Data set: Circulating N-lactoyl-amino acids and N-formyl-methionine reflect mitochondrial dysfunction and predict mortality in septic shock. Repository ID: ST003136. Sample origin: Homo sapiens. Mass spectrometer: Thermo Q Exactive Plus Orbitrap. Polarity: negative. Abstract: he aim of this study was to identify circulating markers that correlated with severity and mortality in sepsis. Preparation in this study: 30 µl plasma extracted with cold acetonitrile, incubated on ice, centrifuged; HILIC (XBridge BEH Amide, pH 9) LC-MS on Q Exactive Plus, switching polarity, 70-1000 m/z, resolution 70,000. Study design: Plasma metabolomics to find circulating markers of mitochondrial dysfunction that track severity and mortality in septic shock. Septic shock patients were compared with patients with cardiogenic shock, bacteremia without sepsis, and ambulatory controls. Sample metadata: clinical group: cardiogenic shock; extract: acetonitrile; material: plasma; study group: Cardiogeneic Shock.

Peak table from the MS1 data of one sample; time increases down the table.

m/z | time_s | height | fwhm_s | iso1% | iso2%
123.049 | 223 | 9.6e4 | 12 | - | -
120.049 | 223 | 9.6e4 | 11 | - | -
269.212 | 223 | 8.2e4 | 20 | - | -
157.051 | 223 | 8.2e4 | 20 | - | -
837.340 | 223 | 7.3e4 | 6 | - | -
121.033 | 223 | 7.3e4 | 6 | - | -
156.030 | 223 | 7.1e4 | 10 | - | -
90.011 | 223 | 7.1e4 | 10 | - | -
253.218 | 223 | 6.9e4 | 24 | - | -
118.023 | 223 | 6.6e4 | 9 | - | -
121.044 | 223 | 6.5e4 | 9 | - | -
123.020 | 223 | 6.0e4 | 21 | - | -
138.020 | 223 | 5.8e4 | 22 | - | -
199.098 | 223 | 3.9e4 | 14 | - | -
196.843 | 223 | 3.2e4 | 17 | - | -
132.030 | 223 | 3.2e4 | 12 | - | -
105.053 | 224 | 8.2e5 | 5 | - | -
144.030 | 224 | 7.9e5 | 5 | - | -
88.004 | 224 | 7.5e5 | 11 | - | -
94.981 | 224 | 6.6e5 | 5 | - | -
144.067 | 224 | 6.1e5 | 6 | 12 | -
129.056 | 224 | 5.9e5 | 24 | 8 | -
79.957 | 224 | 5.5e5 | 5 | - | -
147.066 | 224 | 5.4e5 | 5 | - | -
225.077 | 224 | 5.3e5 | 5 | - | -
283.264 | 224 | 4.7e5 | 13 | 23 | -
188.093 | 224 | 4.7e5 | 5 | - | -
145.014 | 224 | 4.3e5 | 15 | - | -
74.025 | 224 | 4.1e5 | 13 | - | -
159.030 | 224 | 4.1e5 | 5 | - | -
189.004 | 224 | 3.5e5 | 6 | - | -
281.249 | 224 | 3.5e5 | 15 | 17 | -
183.139 | 224 | 3.1e5 | 4 | - | -
167.108 | 224 | 2.9e5 | 5 | - | -
125.991 | 224 | 2.5e5 | 4 | - | -
106.981 | 224 | 2.3e5 | 4 | - | -
132.055 | 224 | 2.2e5 | 4 | - | -
93.997 | 224 | 2.2e5 | 4 | - | -
186.114 | 224 | 2.0e5 | 6 | - | -
211.098 | 224 | 1.9e5 | 5 | - | -
129.037 | 224 | 1.6e5 | 5 | - | -
152.002 | 224 | 1.6e5 | 5 | - | -
112.040 | 224 | 1.5e5 | 16 | - | -
252.080 | 224 | 1.5e5 | 4 | - | -
250.039 | 224 | 1.3e5 | 7 | - | -
182.950 | 224 | 1.3e5 | 10 | - | -
143.071 | 224 | 1.3e5 | 39 | - | -
228.043 | 224 | 1.2e5 | 4 | - | -
295.051 | 224 | 1.1e5 | 6 | - | -
234.081 | 224 | 9.8e4 | 5 | - | -
91.051 | 224 | 9.6e4 | 15 | - | -
114.056 | 224 | 9.2e4 | 12 | - | -
159.103 | 224 | 9.2e4 | 10 | - | -
288.010 | 224 | 9.0e4 | 6 | - | -
303.233 | 224 | 8.9e4 | 11 | - | -
110.025 | 224 | 8.7e4 | 32 | - | -
155.046 | 224 | 8.3e4 | 12 | - | -
284.991 | 224 | 8.2e4 | 6 | - | -
310.660 | 224 | 8.1e4 | 9 | - | -
185.082 | 224 | 7.7e4 | 14 | - | -
286.115 | 224 | 7.7e4 | 6 | - | -
99.046 | 224 | 7.6e4 | 9 | - | -
344.157 | 224 | 7.6e4 | 10 | - | -
332.017 | 224 | 7.1e4 | 5 | - | -
359.135 | 224 | 5.8e4 | 10 | - | -
297.244 | 224 | 5.4e4 | 14 | - | -
97.030 | 224 | 4.9e4 | 5 | - | -
361.151 | 224 | 4.3e4 | 9 | - | -
100.041 | 224 | 4.1e4 | 10 | - | -
209.082 | 224 | 4.0e4 | 15 | - | -
140.047 | 224 | 3.9e4 | 44 | - | -
154.026 | 224 | 3.9e4 | 9 | - | -
112.004 | 224 | 3.6e4 | 15 | - | -
185.118 | 224 | 3.2e4 | 23 | - | -
115.040 | 225 | 7.0e5 | 10 | - | -
158.046 | 225 | 3.9e5 | 6 | - | -
195.033 | 225 | 3.8e5 | 5 | - | -
180.034 | 225 | 2.8e5 | 5 | - | -
139.007 | 225 | 2.6e5 | 5 | - | -
222.044 | 225 | 2.5e5 | 4 | - | -
111.045 | 225 | 1.8e5 | 6 | - | -
254.939 | 225 | 1.7e5 | 39 | - | -
253.083 | 225 | 1.5e5 | 5 | - | -
251.945 | 225 | 1.0e5 | 12 | - | -
122.025 | 225 | 9.3e4 | 43 | - | -
139.051 | 225 | 8.6e4 | 12 | - | -
171.103 | 225 | 7.5e4 | 37 | - | -
316.660 | 225 | 7.3e4 | 11 | - | -
124.040 | 225 | 6.2e4 | 22 | - | -
278.938 | 225 | 5.8e4 | 12 | - | -
267.035 | 225 | 5.2e4 | 16 | - | -
307.051 | 225 | 5.2e4 | 7 | - | -
138.031 | 225 | 4.3e4 | 10 | - | -
127.040 | 225 | 4.0e4 | 15 | - | -
330.919 | 227 | 5.3e5 | 14 | 24 | 46
230.997 | 227 | 2.9e5 | 6 | - | -
312.909 | 227 | 2.5e5 | 7 | 28 | 41
100.004 | 227 | 2.1e5 | 11 | - | -
128.047 | 227 | 1.8e5 | 7 | - | -
305.055 | 227 | 1.3e5 | 9 | - | -
